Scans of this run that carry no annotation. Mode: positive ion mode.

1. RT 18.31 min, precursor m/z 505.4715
dominant (30-100%): m/z 278.3112 / 279.2641 / 393.3571 / 489.3633
intermediate (5-30%): m/z 243.2958 / 261.2552 / 262.2118 / 363.3839 / 365.3618 / 416.1083 / 419.3794 / 422.2714 / 424.2780 / 433.4583 / 446.3691 / 447.3157 / 448.2238 / 450.3039 / 470.4361 / 471.4443 / 488.4419 / 490.3705

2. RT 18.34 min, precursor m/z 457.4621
dominant (30-100%): m/z 228.2404 / 229.2417 / 230.2286

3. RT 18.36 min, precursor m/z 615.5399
dominant (30-100%): m/z 476.4949 / 503.5081
intermediate (5-30%): m/z 460.5109 / 475.5397 / 502.5196 / 504.4742
minor (0-5%): m/z 140.0568 / 364.3419

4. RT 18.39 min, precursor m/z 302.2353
dominant (30-100%): m/z 302.2371
intermediate (5-30%): m/z 90.9595 / 126.9777 / 133.1423 / 178.2109 / 183.9507 / 195.8046 / 202.7591 / 266.1787 / 266.9660 / 284.2916

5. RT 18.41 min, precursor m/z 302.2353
dominant (30-100%): m/z 285.2170
intermediate (5-30%): m/z 266.2589 / 267.2463 / 284.3426
minor (0-5%): m/z 275.2038

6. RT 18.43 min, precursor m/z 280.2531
dominant (30-100%): m/z 245.1654 / 263.1871
intermediate (5-30%): m/z 244.1996 / 262.1969

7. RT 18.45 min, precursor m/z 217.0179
dominant (30-100%): m/z 135.0487 / 147.0853 / 155.0420 / 157.1585 / 161.1354 / 173.0103 / 175.1193 / 199.1806 / 200.1320
intermediate (5-30%): m/z 81.1125 / 85.0685 / 95.0410 / 107.0345 / 114.1200 / 119.0585 / 121.0076 / 131.0662 / 133.0616 / 143.1359 / 149.1469 / 175.9784 / 198.1461

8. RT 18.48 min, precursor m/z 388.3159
dominant (30-100%): m/z 370.3464 / 371.2519
intermediate (5-30%): m/z 183.0803 / 230.2618 / 269.3069 / 272.2502 / 300.3577 / 315.3478 / 317.2593 / 328.2906 / 331.3261 / 332.2971 / 346.3420 / 347.2175 / 366.3346 / 379.8077
minor (0-5%): m/z 229.2607 / 232.1082 / 274.2586 / 283.2915

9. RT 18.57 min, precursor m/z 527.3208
dominant (30-100%): m/z 191.0569 / 398.1938 / 454.2827 / 509.4561 / 510.4060
intermediate (5-30%): m/z 134.9723 / 414.0557 / 422.3428 / 439.4354 / 453.5339 / 468.5433 / 469.4440 / 471.5533 / 518.6044
minor (0-5%): m/z 327.3282 / 341.3618 / 397.3458 / 452.4317 / 455.5482 / 466.3634 / 484.3688 / 508.7941

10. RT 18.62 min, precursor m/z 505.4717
dominant (30-100%): m/z 158.9765 / 173.1356 / 228.2310 / 319.2980 / 325.8925 / 364.2922 / 376.1745 / 392.3846 / 405.0403 / 443.8418 / 446.2745 / 455.2401 / 459.4927 / 491.2633
intermediate (5-30%): m/z 99.0196

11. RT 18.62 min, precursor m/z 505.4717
dominant (30-100%): m/z 261.2426 / 278.2164 / 488.4002
intermediate (5-30%): m/z 228.2278 / 364.4303 / 445.3766 / 446.3205 / 487.4648
minor (0-5%): m/z 278.8571 / 489.2653

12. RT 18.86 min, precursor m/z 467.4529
dominant (30-100%): m/z 228.1494 / 240.1632 / 449.3114
intermediate (5-30%): m/z 238.9289 / 353.1441 / 393.4714 / 407.2906 / 431.3651 / 450.3633 / 458.9359
minor (0-5%): m/z 421.2459

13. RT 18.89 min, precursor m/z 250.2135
dominant (30-100%): m/z 232.1637
intermediate (5-30%): m/z 67.0402 / 111.1143 / 117.0298 / 121.1595 / 124.1175 / 135.1234 / 136.0162 / 140.1593 / 151.1104 / 152.1819 / 162.1245 / 165.1071 / 174.9709 / 178.1493 / 179.1938 / 180.2013 / 189.1913 / 204.1812 / 208.1647 / 233.1954
minor (0-5%): m/z 193.0023

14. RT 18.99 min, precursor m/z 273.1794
dominant (30-100%): m/z 189.1568 / 203.1716 / 217.1356 / 255.2975
intermediate (5-30%): m/z 135.1181 / 149.0786 / 151.0902 / 157.0597 / 161.1582 / 173.1553 / 175.2048 / 177.1773 / 183.0862 / 185.0927 / 187.1969 / 199.2002 / 201.1935 / 229.1422 / 231.1739 / 237.1182 / 241.1540 / 256.2688

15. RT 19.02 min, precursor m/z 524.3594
dominant (30-100%): m/z 184.0735
intermediate (5-30%): m/z 185.0772 / 186.0779 / 273.1804 / 274.1837

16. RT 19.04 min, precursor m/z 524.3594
dominant (30-100%): m/z 183.9957 / 506.3812
intermediate (5-30%): m/z 184.9903 / 185.9848 / 273.1330 / 274.1685

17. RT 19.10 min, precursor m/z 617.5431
dominant (30-100%): m/z 503.4200 / 504.4368 / 505.4431
intermediate (5-30%): m/z 462.4263 / 476.4527 / 477.4081 / 478.4465 / 502.4944 / 617.5420
minor (0-5%): m/z 461.4644 / 463.4707

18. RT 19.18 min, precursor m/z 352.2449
dominant (30-100%): m/z 334.2769 / 335.2663
intermediate (5-30%): m/z 165.1064 / 193.1427 / 194.0993 / 278.2006 / 292.0997 / 293.1629 / 306.3158 / 310.3217 / 316.2969 / 317.3864
minor (0-5%): m/z 150.0460 / 151.1078 / 210.1938 / 270.2358

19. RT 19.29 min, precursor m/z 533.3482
dominant (30-100%): m/z 515.3546 / 516.4625 / 524.9738
intermediate (5-30%): m/z 193.1068 / 277.1768 / 304.2551 / 313.0974 / 339.3441 / 391.1486 / 392.3683 / 402.3452 / 431.1524 / 447.7315 / 457.3936 / 473.3850 / 474.4535 / 475.3966 / 477.4638 / 487.2229 / 488.3735 / 497.5213 / 498.5576

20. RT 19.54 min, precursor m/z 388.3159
dominant (30-100%): m/z 370.2936 / 371.3045
intermediate (5-30%): m/z 154.0082 / 282.3208 / 302.2902 / 315.3515 / 325.1442 / 328.2593 / 329.1635 / 330.3842 / 332.2705 / 346.2926
minor (0-5%): m/z 254.2465 / 276.2093 / 342.6781 / 350.2859 / 353.3274 / 372.3047

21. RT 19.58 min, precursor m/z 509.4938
dominant (30-100%): m/z 95.9835 / 138.0717 / 147.9880 / 184.0734 / 189.9645 / 218.0041 / 219.2107 / 254.2494 / 255.2492 / 256.2569 / 262.9438 / 425.3904 / 466.7137

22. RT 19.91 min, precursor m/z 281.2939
dominant (30-100%): m/z 246.2349 / 263.2059 / 264.2027
intermediate (5-30%): m/z 245.2292
minor (0-5%): m/z 207.1884 / 221.1830

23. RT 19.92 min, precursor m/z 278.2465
dominant (30-100%): m/z 261.2215 / 278.2501
intermediate (5-30%): m/z 149.1322 / 243.2113
minor (0-5%): m/z 95.0855 / 99.9040 / 109.1012 / 123.1173 / 137.1329 / 163.1480 / 202.1839 / 216.9935 / 219.2651 / 229.0913

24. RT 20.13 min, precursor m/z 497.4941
dominant (30-100%): m/z 104.1069 / 184.0733
intermediate (5-30%): m/z 105.1104 / 128.9526 / 185.0773 / 242.2472 / 242.9477 / 243.2494 / 244.9436 / 336.0210 / 364.0177 / 365.0199 / 441.2175 / 479.3318
minor (0-5%): m/z 179.7923 / 181.0851 / 220.2275 / 273.8726 / 288.0444

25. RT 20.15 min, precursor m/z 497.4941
dominant (30-100%): m/z 242.2965 / 243.2166 / 254.1943 / 255.2012 / 256.2155 / 479.3815
intermediate (5-30%): m/z 184.0945 / 238.2975 / 244.1908 / 437.3262 / 439.4598 / 441.3421 / 461.4743 / 480.4043
minor (0-5%): m/z 465.0957

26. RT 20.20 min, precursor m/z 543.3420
dominant (30-100%): m/z 485.4549 / 487.2084 / 525.4716 / 526.4697
intermediate (5-30%): m/z 215.1140 / 283.2824 / 289.9570 / 311.2330 / 349.3369 / 403.4695 / 416.3106 / 436.8596 / 441.6814 / 458.0639 / 469.4455 / 483.3779 / 484.3548 / 506.8819 / 507.5833 / 508.5012 / 523.2105 / 524.7305

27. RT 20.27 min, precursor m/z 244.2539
dominant (30-100%): m/z 88.0352 / 89.0167 / 102.0238 / 103.1073 / 116.0332
intermediate (5-30%): m/z 57.0852 / 71.0934 / 86.1027 / 101.0613 / 117.1455 / 130.1024 / 131.1094 / 136.0512 / 145.0763 / 150.1327 / 158.1030 / 159.1187 / 172.1432 / 187.2048 / 201.2526 / 206.2307 / 224.1370

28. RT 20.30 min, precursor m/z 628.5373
dominant (30-100%): m/z 460.4124 / 583.5173
intermediate (5-30%): m/z 628.5385

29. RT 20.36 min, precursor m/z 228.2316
dominant (30-100%): m/z 88.0682 / 102.0608 / 116.1353 / 192.1338 / 210.1807 / 211.1898
intermediate (5-30%): m/z 74.0262 / 95.1144 / 100.9965 / 128.0742 / 130.0977 / 133.1348 / 135.1535 / 138.1727 / 143.0984 / 144.1116 / 166.0897 / 167.1806 / 169.1472 / 186.0665 / 193.1384 / 209.2544

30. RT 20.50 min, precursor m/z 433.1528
dominant (30-100%): m/z 279.1079 / 335.1790 / 377.1194
intermediate (5-30%): m/z 215.1030 / 223.0391 / 244.9842 / 271.2050 / 321.0396

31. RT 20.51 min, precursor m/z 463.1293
dominant (30-100%): m/z 445.4159
intermediate (5-30%): m/z 193.0483 / 255.2153 / 305.2537 / 309.3737 / 341.2984 / 371.3734 / 378.0556 / 401.4904 / 403.4668 / 405.4686 / 407.2690 / 417.4572 / 419.3638 / 420.3612 / 427.4312 / 444.3828 / 446.3100
minor (0-5%): m/z 210.1494 / 375.4137 / 391.3724 / 454.8278

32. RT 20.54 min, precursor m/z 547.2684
dominant (30-100%): m/z 490.3219 / 491.2623 / 529.4854
intermediate (5-30%): m/z 220.9359 / 293.2045 / 306.2917 / 441.4322 / 445.3234 / 447.3654 / 459.5218 / 462.2375 / 471.4061 / 484.4590 / 487.3444 / 489.4105 / 503.2891 / 528.5525 / 530.4917 / 538.6515
minor (0-5%): m/z 458.5217 / 465.3055 / 511.5447

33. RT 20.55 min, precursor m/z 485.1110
dominant (30-100%): m/z 132.9673 / 242.1919 / 243.1893 / 485.1115
intermediate (5-30%): m/z 168.9862 / 244.1945 / 333.1361 / 351.1268 / 467.3223
minor (0-5%): m/z 147.0673 / 335.1753 / 466.3543

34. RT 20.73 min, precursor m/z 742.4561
dominant (30-100%): m/z 484.8519 / 489.3486 / 627.3763 / 657.4035 / 683.5169 / 684.5008 / 686.4168 / 724.4008 / 725.4279
intermediate (5-30%): m/z 254.2197 / 440.1006 / 465.3063 / 502.3805 / 557.4416 / 560.9164 / 622.5735 / 623.6143 / 626.2348 / 643.9171 / 682.4027 / 709.6010 / 717.5678

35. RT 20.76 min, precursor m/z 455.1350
dominant (30-100%): m/z 436.4638 / 437.4108 / 446.8265
intermediate (5-30%): m/z 165.1348 / 213.0907 / 227.1256 / 255.2375 / 297.2207 / 323.2730 / 325.2684 / 337.4131 / 370.3593 / 375.3055 / 391.1508 / 395.3133 / 396.3204 / 399.2496 / 409.3837 / 419.4863 / 423.4647 / 438.4886 / 447.5368

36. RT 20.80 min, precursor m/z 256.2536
dominant (30-100%): m/z 220.1805 / 238.1961 / 239.1783
intermediate (5-30%): m/z 164.0789 / 221.1676 / 237.2759
minor (0-5%): m/z 219.1974

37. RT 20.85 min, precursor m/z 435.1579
dominant (30-100%): m/z 435.1594
intermediate (5-30%): m/z 124.9999 / 147.1170 / 148.1203 / 184.0735 / 244.9977 / 246.0011 / 321.0290 / 322.0325 / 377.0926 / 378.0950 / 379.0974
minor (0-5%): m/z 163.0155 / 190.1674 / 215.1433 / 216.1466 / 223.0521 / 224.0556 / 247.0020 / 279.1141 / 280.1180 / 323.0345

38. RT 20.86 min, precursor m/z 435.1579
dominant (30-100%): m/z 280.1492 / 377.1358 / 378.1557 / 379.1589
intermediate (5-30%): m/z 168.9906 / 215.1125 / 216.1341 / 223.0597 / 224.0502 / 244.9751 / 246.0824 / 279.1258 / 281.1363 / 321.0850 / 322.0905 / 323.1173 / 335.2094 / 337.2159 / 417.4074
minor (0-5%): m/z 159.0667 / 273.2070 / 416.5089

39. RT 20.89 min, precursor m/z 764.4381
dominant (30-100%): m/z 455.1890 / 511.2050
intermediate (5-30%): m/z 276.1812

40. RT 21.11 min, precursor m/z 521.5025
dominant (30-100%): m/z 280.2368
intermediate (5-30%): m/z 242.2224 / 245.2078 / 263.2390 / 503.4437

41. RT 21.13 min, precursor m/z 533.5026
dominant (30-100%): m/z 254.2139 / 280.2287
intermediate (5-30%): m/z 245.2064 / 263.1945 / 515.5645 / 516.4790

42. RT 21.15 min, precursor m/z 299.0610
dominant (30-100%): m/z 281.3102 / 283.1743
intermediate (5-30%): m/z 199.1042 / 211.1922 / 239.1616 / 253.1707 / 267.2788 / 280.1728

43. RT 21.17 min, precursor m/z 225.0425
dominant (30-100%): m/z 189.0687 / 207.1069 / 208.0675
intermediate (5-30%): m/z 190.1021 / 209.0133
minor (0-5%): m/z 128.0448

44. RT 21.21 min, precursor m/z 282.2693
dominant (30-100%): m/z 246.2050 / 264.2319
intermediate (5-30%): m/z 247.2172 / 265.2286
minor (0-5%): m/z 263.2380

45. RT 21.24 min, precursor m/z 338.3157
dominant (30-100%): m/z 226.0601 / 240.0389 / 242.0649 / 268.2432 / 278.1235 / 282.2268 / 294.3399 / 310.3699 / 321.3885
intermediate (5-30%): m/z 108.8893 / 172.0574 / 172.8828 / 185.9764 / 191.1276 / 212.1179 / 237.2429 / 247.2975 / 266.1591 / 274.2885 / 291.2457 / 309.7009 / 315.7599

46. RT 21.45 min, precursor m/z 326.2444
dominant (30-100%): m/z 298.3071 / 308.2929
intermediate (5-30%): m/z 291.3518 / 307.3307 / 309.3093
minor (0-5%): m/z 289.2977

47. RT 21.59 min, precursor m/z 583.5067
dominant (30-100%): m/z 498.3436 / 523.3981 / 565.4534 / 583.5019
intermediate (5-30%): m/z 219.1947 / 304.1584 / 313.2483 / 341.2472 / 342.2191 / 349.3560 / 421.2850 / 446.0466 / 460.4626 / 473.2498 / 480.6876 / 483.3160 / 485.2810 / 495.5098 / 499.3584 / 524.2927 / 525.4935 / 566.4095

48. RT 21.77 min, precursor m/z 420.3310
dominant (30-100%): m/z 171.0674 / 403.2539
intermediate (5-30%): m/z 266.2590

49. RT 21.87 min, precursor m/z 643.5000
dominant (30-100%): m/z 531.3730
intermediate (5-30%): m/z 378.3274 / 445.3324 / 460.3880 / 475.3047 / 557.5226
minor (0-5%): m/z 501.5091 / 613.4879 / 615.6616

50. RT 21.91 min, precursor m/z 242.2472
dominant (30-100%): m/z 87.9942 / 224.2158 / 225.2398
intermediate (5-30%): m/z 110.0752 / 116.0941 / 130.1460 / 151.1461 / 165.1618 / 168.1978 / 182.1379 / 183.2234 / 186.1264 / 197.2188 / 199.1997 / 200.2348 / 205.2453
minor (0-5%): m/z 126.0502 / 128.1595 / 169.1903 / 181.0333 / 214.1930 / 221.1877

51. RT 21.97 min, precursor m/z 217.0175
dominant (30-100%): m/z 132.9918 / 147.0946 / 161.0653
intermediate (5-30%): m/z 57.0677 / 104.9935 / 118.9567 / 155.0404 / 157.0829 / 173.1104 / 175.1374 / 189.2146 / 199.1016
minor (0-5%): m/z 199.9546

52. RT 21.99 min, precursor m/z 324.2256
dominant (30-100%): m/z 198.1785 / 226.1852 / 254.2895 / 268.2138 / 282.2724 / 306.2848
intermediate (5-30%): m/z 111.1530 / 142.1159 / 170.1113 / 181.1902 / 184.0979 / 212.1999 / 247.2935 / 251.2459 / 264.2435 / 265.3252 / 266.2048 / 296.3576 / 305.3048 / 307.2330
minor (0-5%): m/z 125.1288 / 149.0369

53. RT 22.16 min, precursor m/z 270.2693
dominant (30-100%): m/z 235.1997 / 252.2462 / 253.2328
intermediate (5-30%): m/z 233.2142 / 234.1886
minor (0-5%): m/z 164.1410 / 171.1483

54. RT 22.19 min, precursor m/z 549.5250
dominant (30-100%): m/z 269.2247 / 280.2267 / 281.2995 / 282.2111
intermediate (5-30%): m/z 246.2321 / 263.2010 / 264.1661 / 265.2263 / 268.2234 / 270.2488 / 489.3655 / 531.4232
minor (0-5%): m/z 245.1499 / 247.1785

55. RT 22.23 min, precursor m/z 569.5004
dominant (30-100%): m/z 465.3231 / 483.2319 / 509.3632 / 551.5154 / 552.5532
intermediate (5-30%): m/z 279.1143 / 289.8531 / 302.1938 / 383.2688 / 399.3657 / 437.2602 / 439.3250 / 481.3445 / 484.2252 / 485.0347 / 495.2742 / 510.5054 / 511.4822 / 527.3061 / 533.4266 / 534.3640 / 553.4028

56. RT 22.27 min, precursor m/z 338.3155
dominant (30-100%): m/z 320.2505 / 321.3065
intermediate (5-30%): m/z 102.0863 / 109.0428 / 134.9780 / 142.0578 / 148.1205 / 152.1429 / 212.1099 / 226.2865 / 227.0702 / 237.2400 / 240.2059 / 242.0767 / 264.2956 / 282.3551 / 292.2950 / 293.2235 / 296.2531 / 302.2726 / 303.3569 / 310.2631

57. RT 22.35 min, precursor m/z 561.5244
dominant (30-100%): m/z 280.2206 / 281.2292 / 282.2238
intermediate (5-30%): m/z 245.2005 / 246.1954 / 263.3143 / 264.2082 / 265.2419 / 461.3788 / 543.5072 / 544.4631
minor (0-5%): m/z 503.4890 / 526.4960

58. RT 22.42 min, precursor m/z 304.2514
dominant (30-100%): m/z 201.1277 / 202.1311
intermediate (5-30%): m/z 173.0964 / 219.1387
minor (0-5%): m/z 177.0910

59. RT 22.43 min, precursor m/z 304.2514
dominant (30-100%): m/z 201.1516 / 287.2604
intermediate (5-30%): m/z 189.1565 / 202.1208 / 203.1898 / 219.0355 / 245.2824 / 269.2487 / 286.3039
minor (0-5%): m/z 173.0957 / 220.1508

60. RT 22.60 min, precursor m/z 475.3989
dominant (30-100%): m/z 363.2618
intermediate (5-30%): m/z 321.2519 / 364.2367 / 403.4401 / 419.3631 / 457.4269 / 460.4644
minor (0-5%): m/z 209.0732

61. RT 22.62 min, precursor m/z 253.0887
dominant (30-100%): m/z 234.2412 / 235.2036
intermediate (5-30%): m/z 71.0721 / 81.1161 / 83.0452 / 95.0646 / 109.1225 / 111.1303 / 123.0975 / 135.1747 / 138.1142 / 151.0692 / 165.1540 / 178.2261 / 179.1842 / 193.0197 / 195.1127 / 207.1461 / 211.0814 / 217.1797 / 236.1383
minor (0-5%): m/z 177.2279

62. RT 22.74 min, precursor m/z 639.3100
dominant (30-100%): m/z 527.1864 / 583.2490
intermediate (5-30%): m/z 337.0240 / 338.0276 / 393.0872 / 394.0904 / 395.0918 / 526.1842 / 582.2465 / 639.3126
minor (0-5%): m/z 339.0286 / 471.1228

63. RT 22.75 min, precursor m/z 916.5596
dominant (30-100%): m/z 581.2435
intermediate (5-30%): m/z 393.0870 / 525.1802 / 637.3062

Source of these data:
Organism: Homo sapiens
MS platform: LTQ Orbitrap Velos
Study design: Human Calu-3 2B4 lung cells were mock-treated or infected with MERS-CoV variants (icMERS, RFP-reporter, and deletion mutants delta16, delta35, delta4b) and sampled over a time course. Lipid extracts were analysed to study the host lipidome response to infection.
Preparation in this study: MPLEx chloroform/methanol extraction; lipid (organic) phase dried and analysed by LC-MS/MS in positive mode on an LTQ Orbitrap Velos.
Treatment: MERS-CoV delta16 mutant infection
Method: lipidomics, positive mode
Time: 12 hours
Material: Calu-3 2B4 cells
Study: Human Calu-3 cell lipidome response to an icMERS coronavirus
